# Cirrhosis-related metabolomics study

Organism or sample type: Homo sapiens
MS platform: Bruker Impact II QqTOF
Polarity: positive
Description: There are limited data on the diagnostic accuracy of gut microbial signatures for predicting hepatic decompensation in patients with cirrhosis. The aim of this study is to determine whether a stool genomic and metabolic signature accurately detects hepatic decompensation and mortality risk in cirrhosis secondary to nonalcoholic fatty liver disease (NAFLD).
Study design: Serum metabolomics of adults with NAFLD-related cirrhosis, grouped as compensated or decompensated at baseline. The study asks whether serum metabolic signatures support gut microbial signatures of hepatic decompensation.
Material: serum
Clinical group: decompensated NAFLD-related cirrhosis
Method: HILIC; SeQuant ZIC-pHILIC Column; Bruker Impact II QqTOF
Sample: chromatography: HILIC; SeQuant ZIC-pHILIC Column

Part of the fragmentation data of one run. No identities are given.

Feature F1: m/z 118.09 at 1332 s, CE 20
118.09:999

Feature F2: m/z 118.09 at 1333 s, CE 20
118.09:999

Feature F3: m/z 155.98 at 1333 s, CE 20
98.98:999

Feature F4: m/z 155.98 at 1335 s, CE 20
98.98:999

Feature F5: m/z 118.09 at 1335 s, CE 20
118.09:999

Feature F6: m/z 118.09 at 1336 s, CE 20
118.09:999

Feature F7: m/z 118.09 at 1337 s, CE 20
118.09:999

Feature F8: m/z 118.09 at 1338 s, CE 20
118.09:999

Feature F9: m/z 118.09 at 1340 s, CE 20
118.09:999

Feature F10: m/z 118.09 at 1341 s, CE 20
118.09:999

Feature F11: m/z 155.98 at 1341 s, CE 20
98.98:999

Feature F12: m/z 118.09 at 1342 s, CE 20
118.09:999

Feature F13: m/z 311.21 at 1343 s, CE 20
311.21:999

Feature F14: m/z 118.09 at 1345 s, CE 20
118.09:999

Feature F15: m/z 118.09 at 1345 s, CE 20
118.09:999

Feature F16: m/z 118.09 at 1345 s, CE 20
118.09:999

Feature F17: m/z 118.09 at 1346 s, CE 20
118.09:999

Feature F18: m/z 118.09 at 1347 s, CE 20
118.09:999

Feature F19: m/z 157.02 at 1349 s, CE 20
98.98:999

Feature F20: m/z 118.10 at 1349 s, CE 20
118.09:999

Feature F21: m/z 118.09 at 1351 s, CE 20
118.09:999

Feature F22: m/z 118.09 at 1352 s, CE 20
118.09:999

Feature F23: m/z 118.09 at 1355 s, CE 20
118.09:999

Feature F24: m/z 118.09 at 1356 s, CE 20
118.09:999

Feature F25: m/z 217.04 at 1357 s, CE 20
98.98:999 116.99:425

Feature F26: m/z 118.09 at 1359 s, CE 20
118.09:999

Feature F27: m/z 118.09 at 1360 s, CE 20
118.09:999

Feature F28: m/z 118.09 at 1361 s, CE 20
118.09:999

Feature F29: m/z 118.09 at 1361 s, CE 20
118.09:999

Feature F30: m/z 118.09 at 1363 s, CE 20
118.09:999

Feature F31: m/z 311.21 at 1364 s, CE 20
311.21:999

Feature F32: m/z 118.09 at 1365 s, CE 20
118.09:999

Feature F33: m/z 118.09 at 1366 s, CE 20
118.09:999

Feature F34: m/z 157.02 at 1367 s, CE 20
98.98:999

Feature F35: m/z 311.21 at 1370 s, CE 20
311.21:999

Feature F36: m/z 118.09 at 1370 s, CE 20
118.09:999

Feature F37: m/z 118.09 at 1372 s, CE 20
118.09:999 72.08:516

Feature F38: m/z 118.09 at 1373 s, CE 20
118.09:999

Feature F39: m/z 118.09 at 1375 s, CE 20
118.09:999 72.08:528

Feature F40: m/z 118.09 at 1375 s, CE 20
118.09:999

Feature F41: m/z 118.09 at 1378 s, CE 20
118.09:999

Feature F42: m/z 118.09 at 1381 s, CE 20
118.09:999

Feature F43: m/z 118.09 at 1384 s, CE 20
118.09:999

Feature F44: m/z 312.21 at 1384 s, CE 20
311.21:999

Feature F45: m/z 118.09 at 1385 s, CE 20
118.09:999

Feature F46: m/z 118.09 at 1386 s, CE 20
118.09:999

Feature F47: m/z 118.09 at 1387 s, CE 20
118.09:999

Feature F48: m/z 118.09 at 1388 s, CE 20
118.09:999

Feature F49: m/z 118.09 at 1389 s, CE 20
118.09:999

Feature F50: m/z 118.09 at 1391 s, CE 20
118.09:999

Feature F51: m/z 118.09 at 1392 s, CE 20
118.09:999

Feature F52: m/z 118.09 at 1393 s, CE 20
118.09:999

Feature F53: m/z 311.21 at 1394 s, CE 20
311.21:999

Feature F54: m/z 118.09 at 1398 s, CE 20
118.09:999

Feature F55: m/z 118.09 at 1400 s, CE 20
118.09:999

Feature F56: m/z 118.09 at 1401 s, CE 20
118.09:999

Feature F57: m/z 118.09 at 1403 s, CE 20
118.09:999

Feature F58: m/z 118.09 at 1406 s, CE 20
118.09:999

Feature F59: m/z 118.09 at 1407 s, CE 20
118.09:999

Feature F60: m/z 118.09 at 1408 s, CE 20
118.09:999
